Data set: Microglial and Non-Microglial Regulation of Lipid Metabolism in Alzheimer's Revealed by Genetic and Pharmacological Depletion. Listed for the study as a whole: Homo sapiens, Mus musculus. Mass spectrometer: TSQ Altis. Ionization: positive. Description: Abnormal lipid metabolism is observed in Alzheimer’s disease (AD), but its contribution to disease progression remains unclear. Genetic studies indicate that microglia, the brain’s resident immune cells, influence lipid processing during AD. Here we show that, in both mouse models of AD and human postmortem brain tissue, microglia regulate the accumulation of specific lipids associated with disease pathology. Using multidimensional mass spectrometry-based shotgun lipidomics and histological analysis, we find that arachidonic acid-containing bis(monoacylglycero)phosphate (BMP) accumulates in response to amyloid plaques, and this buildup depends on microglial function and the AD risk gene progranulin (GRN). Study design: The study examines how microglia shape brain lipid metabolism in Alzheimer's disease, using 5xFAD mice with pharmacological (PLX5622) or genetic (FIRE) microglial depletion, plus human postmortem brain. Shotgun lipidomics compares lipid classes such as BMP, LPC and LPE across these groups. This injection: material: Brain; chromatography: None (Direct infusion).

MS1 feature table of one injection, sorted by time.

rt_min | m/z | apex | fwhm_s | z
0.21 | 561.1 | 4.3e5 | 33 | -
0.21 | 659.6 | 3.9e5 | 27 | -
0.21 | 876.5 | 3.7e5 | 10 | -
0.21 | 638.6 | 3.7e5 | 14 | -
0.21 | 964.2 | 3.4e5 | 7 | -
0.21 | 972.5 | 3.3e5 | 8 | -
0.21 | 522.0 | 3.3e5 | 23 | -
0.21 | 891.1 | 3.1e5 | 3 | -
0.22 | 643.5 | 4.4e5 | 17 | -
0.22 | 657.2 | 4.4e5 | 4 | -
0.22 | 716.0 | 4.1e5 | 19 | -
0.22 | 673.0 | 4.1e5 | 10 | -
0.22 | 691.3 | 4.1e5 | 36 | -
0.22 | 689.4 | 3.6e5 | 5 | -
0.22 | 821.2 | 3.6e5 | 5 | -
0.22 | 873.2 | 3.6e5 | 10 | -
0.22 | 656.3 | 3.6e5 | 3 | -
0.22 | 959.9 | 3.5e5 | 4 | 1
0.22 | 868.6 | 3.4e5 | 11 | -
0.23 | 730.6 | 5.4e5 | 10 | -
0.23 | 595.7 | 4.8e5 | 7 | -
0.23 | 669.8 | 4.3e5 | 14 | -
0.23 | 602.9 | 4.2e5 | 5 | -
0.23 | 728.8 | 4.0e5 | 11 | -
0.23 | 940.7 | 3.9e5 | 17 | -
0.23 | 688.5 | 3.6e5 | 10 | -
0.23 | 598.2 | 3.5e5 | 9 | -
0.23 | 703.8 | 3.4e5 | 5 | -
0.23 | 685.8 | 3.1e5 | 8 | -
0.23 | 992.4 | 3.1e5 | 5 | -
0.23 | 662.2 | 7.3e5 | 3 | 1
0.23 | 605.3 | 4.5e5 | 33 | -
0.23 | 895.5 | 4.0e5 | 24 | -
0.23 | 629.7 | 3.8e5 | 6 | -
0.23 | 667.9 | 3.8e5 | 5 | -
0.23 | 921.8 | 3.5e5 | 7 | -
0.23 | 933.9 | 3.5e5 | 3 | -
0.23 | 993.6 | 3.1e5 | 17 | -
0.24 | 526.6 | 5.5e5 | 5 | -
0.24 | 916.7 | 5.1e5 | 8 | -
0.24 | 915.6 | 4.7e5 | 8 | -
0.24 | 679.8 | 4.2e5 | 5 | -
0.24 | 634.4 | 4.0e5 | 23 | -
0.24 | 832.2 | 3.7e5 | 7 | -
0.24 | 951.4 | 3.7e5 | 16 | -
0.24 | 619.8 | 3.1e5 | 4 | -
0.24 | 624.4 | 3.1e5 | 8 | -
0.25 | 773.4 | 5.2e5 | 17 | -
0.25 | 872.6 | 5.0e5 | 14 | -
0.25 | 625.1 | 4.9e5 | 17 | -
0.25 | 962.6 | 3.9e5 | 15 | 1
0.25 | 985.2 | 3.2e5 | 9 | -
0.25 | 991.3 | 3.2e5 | 9 | -
0.26 | 552.9 | 5.3e5 | 12 | -
0.26 | 966.5 | 4.1e5 | 12 | -
0.26 | 866.2 | 3.7e5 | 18 | -
0.26 | 996.6 | 3.6e5 | 13 | -
0.26 | 504.7 | 3.5e5 | 4 | -
0.27 | 595.2 | 1.2e6 | 17 | -
0.27 | 537.1 | 6.4e5 | 17 | -
0.27 | 511.3 | 4.5e5 | 15 | -
0.27 | 899.7 | 4.4e5 | 11 | -
0.27 | 561.4 | 4.3e5 | 12 | -
0.27 | 663.6 | 4.2e5 | 14 | -
0.27 | 632.3 | 4.0e5 | 18 | -
0.27 | 715.6 | 3.8e5 | 11 | -
0.27 | 865.1 | 3.4e5 | 19 | -
0.27 | 628.9 | 3.4e5 | 3 | -
0.27 | 664.9 | 3.4e5 | 13 | -
0.27 | 959.5 | 3.4e5 | 16 | -
0.27 | 534.2 | 3.3e5 | 4 | -
0.27 | 933.5 | 3.2e5 | 4 | -
0.27 | 540.2 | 3.2e5 | 21 | -
0.28 | 712.4 | 7.0e5 | 25 | -
0.28 | 803.6 | 6.8e5 | 14 | -
0.28 | 593.4 | 4.4e5 | 14 | -
0.28 | 543.0 | 4.2e5 | 9 | -
0.28 | 697.9 | 3.7e5 | 9 | -
0.28 | 861.6 | 3.4e5 | 15 | -
0.28 | 551.9 | 3.3e5 | 18 | -
0.28 | 651.3 | 1.1e6 | 18 | -
0.28 | 828.3 | 4.9e5 | 18 | 1
0.28 | 825.5 | 4.7e5 | 17 | -
0.28 | 880.5 | 4.6e5 | 16 | -
0.28 | 656.9 | 4.5e5 | 4 | -
0.28 | 677.1 | 4.5e5 | 9 | -
0.28 | 594.2 | 4.3e5 | 10 | -
0.28 | 589.1 | 4.1e5 | 3 | -
0.28 | 871.7 | 3.6e5 | 14 | -
0.28 | 688.9 | 3.6e5 | 12 | -
0.28 | 622.8 | 3.4e5 | 6 | -
0.28 | 643.8 | 3.2e5 | 8 | -
0.28 | 858.9 | 3.2e5 | 4 | -
0.28 | 988.4 | 3.2e5 | 6 | -
0.28 | 728.1 | 3.1e5 | 4 | -
0.29 | 647.3 | 8.0e5 | 14 | -
0.29 | 755.7 | 6.1e5 | 7 | -
0.29 | 764.8 | 5.8e5 | 6 | -
0.29 | 750.5 | 5.4e5 | 29 | -
0.29 | 646.6 | 5.0e5 | 9 | -
0.29 | 717.9 | 3.9e5 | 10 | -
0.29 | 641.0 | 3.9e5 | 7 | -
0.29 | 967.6 | 3.9e5 | 13 | 1
0.29 | 877.3 | 3.8e5 | 12 | -
0.29 | 870.9 | 3.8e5 | 16 | -
0.29 | 666.9 | 3.8e5 | 17 | -
0.29 | 608.4 | 3.7e5 | 18 | -
0.29 | 889.0 | 3.6e5 | 6 | -
0.29 | 656.4 | 3.5e5 | 11 | -
0.29 | 886.2 | 3.5e5 | 13 | -
0.29 | 757.8 | 3.4e5 | 5 | -
0.29 | 860.1 | 3.1e5 | 4 | -
0.29 | 979.5 | 3.1e5 | 6 | -
0.30 | 786.3 | 8.5e5 | 4 | -
0.30 | 596.2 | 6.4e5 | 15 | -
0.30 | 811.1 | 5.3e5 | 6 | -
0.30 | 730.8 | 4.4e5 | 7 | -
0.30 | 744.6 | 4.3e5 | 9 | -
0.30 | 554.9 | 3.8e5 | 14 | -
0.30 | 900.3 | 3.7e5 | 10 | -
0.30 | 888.5 | 3.5e5 | 17 | -
0.30 | 508.6 | 3.4e5 | 3 | -
0.30 | 829.8 | 3.3e5 | 8 | -
0.30 | 957.4 | 3.3e5 | 3 | -
0.30 | 644.9 | 3.3e5 | 13 | -
0.31 | 842.1 | 5.2e5 | 6 | -
0.31 | 757.4 | 4.7e5 | 7 | -
0.31 | 660.7 | 3.9e5 | 5 | -
0.31 | 850.1 | 3.4e5 | 4 | -
0.31 | 616.7 | 3.3e5 | 4 | -
0.31 | 890.7 | 3.2e5 | 28 | -
0.32 | 511.9 | 5.7e5 | 4 | -
0.32 | 590.8 | 3.9e5 | 10 | -
0.32 | 653.3 | 3.9e5 | 16 | -
0.32 | 915.2 | 3.6e5 | 16 | -
0.32 | 611.7 | 3.5e5 | 12 | -
0.32 | 949.9 | 3.1e5 | 10 | -
0.32 | 673.3 | 3.1e5 | 6 | -
0.33 | 594.9 | 9.2e5 | 4 | -
0.33 | 839.2 | 4.5e5 | 9 | -
0.33 | 547.7 | 4.1e5 | 4 | -
0.33 | 674.9 | 3.9e5 | 16 | -
0.33 | 553.0 | 3.8e5 | 25 | -
0.33 | 927.3 | 3.7e5 | 16 | -
0.33 | 866.8 | 3.6e5 | 5 | -
0.33 | 941.4 | 3.3e5 | 4 | -
0.33 | 909.8 | 3.2e5 | 3 | -
0.33 | 675.4 | 8.1e5 | 2 | -
0.33 | 822.3 | 4.9e5 | 6 | -
0.33 | 587.1 | 4.9e5 | 9 | -
0.33 | 882.6 | 4.6e5 | 15 | -
0.33 | 582.7 | 4.3e5 | 7 | -
0.33 | 938.5 | 4.1e5 | 19 | -
0.33 | 881.0 | 3.8e5 | 7 | -
0.33 | 762.1 | 3.7e5 | 5 | -
0.33 | 528.3 | 3.6e5 | 13 | -
0.33 | 958.6 | 3.5e5 | 6 | -
0.33 | 998.3 | 3.4e5 | 9 | -
0.33 | 980.6 | 3.2e5 | 28 | -
0.33 | 984.6 | 3.2e5 | 8 | -
0.33 | 610.2 | 3.2e5 | 12 | -
0.33 | 977.4 | 3.2e5 | 33 | -
0.34 | 864.7 | 5.8e5 | 10 | -
0.34 | 863.9 | 4.5e5 | 8 | -
0.34 | 593.9 | 3.7e5 | 10 | -
0.34 | 861.4 | 3.6e5 | 10 | -
0.34 | 604.6 | 3.3e5 | 3 | -
0.35 | 682.4 | 1.5e6 | 41 | -
0.35 | 678.9 | 5.4e5 | 3 | -
0.35 | 752.8 | 5.2e5 | 5 | -
0.35 | 731.8 | 5.0e5 | 6 | -
0.35 | 969.4 | 4.3e5 | 13 | -
0.35 | 880.1 | 4.1e5 | 8 | -
0.35 | 974.5 | 3.9e5 | 12 | 1
0.35 | 892.9 | 3.7e5 | 8 | -
0.35 | 918.5 | 3.7e5 | 25 | -
0.35 | 552.4 | 3.6e5 | 5 | -
0.35 | 635.6 | 3.6e5 | 11 | -
0.35 | 920.5 | 3.5e5 | 12 | -
0.35 | 588.2 | 3.3e5 | 12 | -
0.35 | 965.5 | 3.3e5 | 24 | -
0.35 | 619.9 | 3.2e5 | 6 | -
0.36 | 598.9 | 4.6e5 | 14 | -
0.36 | 874.4 | 4.5e5 | 22 | -
0.36 | 819.8 | 4.4e5 | 5 | -
0.36 | 551.2 | 4.4e5 | 17 | -
0.36 | 522.4 | 4.3e5 | 5 | -
0.36 | 626.2 | 4.2e5 | 20 | -
0.36 | 935.6 | 4.1e5 | 13 | -
0.36 | 916.5 | 3.9e5 | 22 | -
0.36 | 616.3 | 3.8e5 | 9 | -
0.36 | 751.7 | 3.8e5 | 8 | -
0.36 | 893.7 | 3.8e5 | 7 | -
0.36 | 994.7 | 3.7e5 | 16 | -
0.36 | 603.7 | 3.7e5 | 16 | -
0.36 | 591.9 | 3.6e5 | 22 | -
0.36 | 922.4 | 3.6e5 | 22 | -
0.36 | 667.4 | 3.5e5 | 11 | -
0.36 | 660.2 | 3.2e5 | 5 | -
0.36 | 620.5 | 3.2e5 | 8 | -
